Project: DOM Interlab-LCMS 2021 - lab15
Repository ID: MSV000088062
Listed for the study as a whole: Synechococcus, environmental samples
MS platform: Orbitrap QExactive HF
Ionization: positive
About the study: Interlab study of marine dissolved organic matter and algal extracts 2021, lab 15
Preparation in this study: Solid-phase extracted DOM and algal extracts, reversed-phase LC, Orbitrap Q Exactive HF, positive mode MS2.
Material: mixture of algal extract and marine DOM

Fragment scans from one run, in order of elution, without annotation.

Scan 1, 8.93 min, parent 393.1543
393.152 | 1.000
361.125 | 0.085
333.132 | 0.083
301.106 | 0.082
255.101 | 0.076
315.121 | 0.071
273.112 | 0.071
287.128 | 0.070
245.117 | 0.063
333.112 | 0.062
231.102 | 0.061
259.133 | 0.059
241.086 | 0.058
213.091 | 0.056
227.106 | 0.055
241.122 | 0.055
303.345 | 0.054
283.097 | 0.053
259.097 | 0.052
217.086 | 0.051
269.117 | 0.048
375.143 | 0.048
305.138 | 0.045
319.117 | 0.045
333.149 | 0.043
245.081 | 0.043
229.122 | 0.042
189.091 | 0.042

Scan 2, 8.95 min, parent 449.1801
449.179 | 1.000
303.345 | 0.086
389.160 | 0.072
417.158 | 0.066
431.170 | 0.063
329.138 | 0.060
255.102 | 0.055
371.149 | 0.054
218.264 | 0.052
339.123 | 0.051
357.134 | 0.050
417.116 | 0.048
283.097 | 0.045
325.144 | 0.045
311.092 | 0.043
431.208 | 0.043
311.128 | 0.043
283.133 | 0.043
343.117 | 0.042
297.113 | 0.042
301.107 | 0.039
297.149 | 0.039
265.123 | 0.037
173.097 | 0.037
241.122 | 0.036
303.324 | 0.036
239.107 | 0.036
218.277 | 0.036

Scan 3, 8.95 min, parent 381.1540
381.152 | 1.000
321.116 | 0.259
321.152 | 0.249
293.117 | 0.190
321.132 | 0.153
303.335 | 0.151
307.135 | 0.150
293.153 | 0.137
335.129 | 0.136
349.148 | 0.127
265.122 | 0.115
353.138 | 0.112
279.102 | 0.111
335.164 | 0.111
279.138 | 0.108
289.123 | 0.103
215.107 | 0.102
303.139 | 0.101
353.175 | 0.100
307.170 | 0.095
247.112 | 0.093
173.096 | 0.092
275.107 | 0.089
289.106 | 0.089
303.122 | 0.088
229.086 | 0.088
218.866 | 0.087
261.127 | 0.087

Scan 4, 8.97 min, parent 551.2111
551.210 | 1.000
303.348 | 0.110
303.327 | 0.092
218.891 | 0.089
519.195 | 0.086
491.190 | 0.085
519.148 | 0.064
339.123 | 0.064
177.091 | 0.060
193.085 | 0.059
135.081 | 0.059
367.116 | 0.055
205.086 | 0.054
251.106 | 0.054
127.039 | 0.053
267.102 | 0.052
173.096 | 0.051
199.074 | 0.051
263.092 | 0.049
109.066 | 0.048
203.071 | 0.048
409.166 | 0.048
99.045 | 0.046
185.096 | 0.046
259.096 | 0.046
163.076 | 0.044
217.087 | 0.044
207.102 | 0.043

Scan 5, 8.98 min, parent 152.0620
152.062 | 1.000
124.084 | 0.027
110.060 | 0.025
124.076 | 0.024
110.068 | 0.023
124.113 | 0.022
106.074 | 0.018
134.104 | 0.015
89.092 | 0.014
71.024 | 0.013
69.034 | 0.012

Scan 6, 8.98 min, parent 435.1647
435.163 | 1.000
218.103 | 0.079
303.328 | 0.058
403.138 | 0.056
375.143 | 0.051
315.121 | 0.041
343.118 | 0.038
283.096 | 0.038
257.117 | 0.035
303.351 | 0.034
329.137 | 0.034
241.085 | 0.034
357.134 | 0.034
301.106 | 0.034
315.086 | 0.034
269.117 | 0.033
243.102 | 0.033
417.153 | 0.033
237.091 | 0.033
297.111 | 0.032
229.086 | 0.032
239.106 | 0.032
343.153 | 0.031
257.080 | 0.030
211.112 | 0.029
385.129 | 0.028
391.173 | 0.026
253.122 | 0.026

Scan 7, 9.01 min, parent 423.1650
423.162 | 1.000
303.337 | 0.102
218.166 | 0.068
391.137 | 0.056
285.112 | 0.052
243.102 | 0.052
363.159 | 0.044
345.133 | 0.043
303.122 | 0.041
271.097 | 0.039
201.091 | 0.039
185.096 | 0.038
175.075 | 0.036
289.122 | 0.036
317.101 | 0.036
257.117 | 0.036
159.081 | 0.035
229.086 | 0.034
227.107 | 0.034
229.121 | 0.034
317.119 | 0.033
239.107 | 0.033
373.127 | 0.032
261.127 | 0.032
299.091 | 0.032
303.139 | 0.032
331.116 | 0.031
225.091 | 0.031

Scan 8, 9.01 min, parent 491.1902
491.189 | 1.000
431.171 | 0.060
473.180 | 0.059
459.164 | 0.046
473.216 | 0.042
447.201 | 0.041
321.112 | 0.040
459.130 | 0.040
357.132 | 0.039
339.122 | 0.038
413.158 | 0.037
213.091 | 0.037
265.122 | 0.036
293.117 | 0.036
367.153 | 0.035
303.334 | 0.034
224.790 | 0.033
255.101 | 0.033
279.102 | 0.033
137.096 | 0.031
399.109 | 0.031
135.080 | 0.031
257.118 | 0.031
427.172 | 0.031
381.132 | 0.030
311.164 | 0.030
327.123 | 0.030
127.039 | 0.030

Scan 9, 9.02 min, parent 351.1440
351.142 | 1.000
291.122 | 0.206
291.138 | 0.199
291.102 | 0.190
231.102 | 0.169
323.128 | 0.141
277.123 | 0.130
263.107 | 0.127
245.117 | 0.111
273.112 | 0.111
259.096 | 0.111
213.091 | 0.102
217.086 | 0.099
323.165 | 0.098
319.118 | 0.094
263.141 | 0.092
277.107 | 0.091
203.107 | 0.091
305.155 | 0.088
189.091 | 0.084
249.128 | 0.083
241.086 | 0.079
305.117 | 0.077
173.096 | 0.077
319.133 | 0.076
245.081 | 0.074
305.138 | 0.073
277.089 | 0.073

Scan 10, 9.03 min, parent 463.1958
463.194 | 1.000
303.329 | 0.096
403.138 | 0.081
297.113 | 0.074
431.172 | 0.072
445.243 | 0.071
371.113 | 0.068
343.154 | 0.065
311.127 | 0.060
339.123 | 0.058
417.154 | 0.056
297.148 | 0.055
445.185 | 0.053
357.132 | 0.052
299.127 | 0.050
281.117 | 0.049
353.138 | 0.049
431.139 | 0.049
385.129 | 0.048
371.148 | 0.048
161.059 | 0.046
163.076 | 0.046
271.133 | 0.044
327.122 | 0.044
239.107 | 0.044
265.122 | 0.043
259.097 | 0.043
419.166 | 0.042

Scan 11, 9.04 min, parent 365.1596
365.156 | 1.000
305.137 | 0.191
305.116 | 0.142
333.132 | 0.126
245.116 | 0.126
273.111 | 0.122
277.121 | 0.119
217.085 | 0.109
337.143 | 0.109
305.100 | 0.109
291.138 | 0.100
259.133 | 0.099
273.076 | 0.096
231.102 | 0.096
259.095 | 0.095
333.093 | 0.094
287.126 | 0.093
305.153 | 0.093
227.107 | 0.088
201.091 | 0.086
245.081 | 0.084
305.079 | 0.078
213.090 | 0.073
199.075 | 0.071
277.105 | 0.067
199.111 | 0.066
217.121 | 0.066
227.069 | 0.066

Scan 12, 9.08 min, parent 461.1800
461.178 | 1.000
401.160 | 0.096
429.154 | 0.080
383.149 | 0.079
443.170 | 0.074
341.138 | 0.071
281.117 | 0.066
355.155 | 0.065
295.133 | 0.057
401.124 | 0.054
369.133 | 0.052
323.127 | 0.052
327.122 | 0.050
239.107 | 0.047
223.112 | 0.045
355.117 | 0.045
341.101 | 0.043
295.096 | 0.042
269.117 | 0.041
337.143 | 0.040
297.112 | 0.040
429.120 | 0.039
369.169 | 0.039
365.139 | 0.039
267.102 | 0.037
299.091 | 0.037
387.145 | 0.037
251.106 | 0.035
